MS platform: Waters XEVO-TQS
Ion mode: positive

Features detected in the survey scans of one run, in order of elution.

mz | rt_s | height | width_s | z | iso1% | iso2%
115.238 | 34 | 1.5e6 | 14 | - | - | -
193.941 | 36 | 1.9e6 | 29 | - | - | -
97.819 | 36 | 1.9e6 | 18 | - | - | -
86.291 | 36 | 1.6e6 | 14 | - | - | -
180.813 | 36 | 1.4e6 | 12 | - | - | -
175.114 | 36 | 1.3e6 | 14 | - | - | -
138.997 | 38 | 2.2e6 | 33 | - | - | -
86.355 | 38 | 2.0e6 | 14 | - | - | -
159.297 | 38 | 1.6e6 | 41 | - | - | -
116.583 | 40 | 1.9e6 | 12 | - | - | -
74.636 | 40 | 1.9e6 | 16 | - | - | -
115.558 | 40 | 1.8e6 | 29 | - | - | -
198.935 | 40 | 1.8e6 | 12 | - | - | -
133.105 | 40 | 1.8e6 | 27 | - | - | -
85.651 | 40 | 1.7e6 | 22 | - | - | -
111.267 | 42 | 2.6e6 | 35 | - | - | -
125.676 | 42 | 2.2e6 | 12 | - | - | -
125.997 | 42 | 2.1e6 | 14 | - | - | -
86.099 | 42 | 2.1e6 | 24 | - | - | -
161.794 | 42 | 1.7e6 | 18 | - | - | -
87.508 | 42 | 1.6e6 | 39 | - | - | -
160.449 | 44 | 2.4e6 | 39 | - | - | -
220.771 | 44 | 2.1e6 | 14 | - | - | -
125.933 | 44 | 2.0e6 | 12 | - | - | -
114.341 | 44 | 1.9e6 | 35 | - | - | -
126.829 | 44 | 1.6e6 | 29 | - | - | -
70.089 | 44 | 1.3e6 | 16 | - | - | -
148.602 | 46 | 2.1e6 | 31 | - | - | -
292.872 | 46 | 1.9e6 | 27 | - | - | -
235.371 | 46 | 1.9e6 | 12 | - | - | -
132.721 | 46 | 1.6e6 | 20 | - | - | -
127.790 | 46 | 1.5e6 | 16 | - | - | -
199.255 | 48 | 2.9e6 | 29 | - | - | -
68.808 | 48 | 2.4e6 | 39 | - | - | -
127.982 | 48 | 2.3e6 | 29 | - | - | -
221.604 | 48 | 2.2e6 | 14 | - | - | -
162.050 | 48 | 2.1e6 | 27 | - | - | -
100.445 | 48 | 2.0e6 | 16 | - | - | -
147.706 | 48 | 1.8e6 | 33 | - | - | -
149.307 | 48 | 1.7e6 | 16 | - | - | -
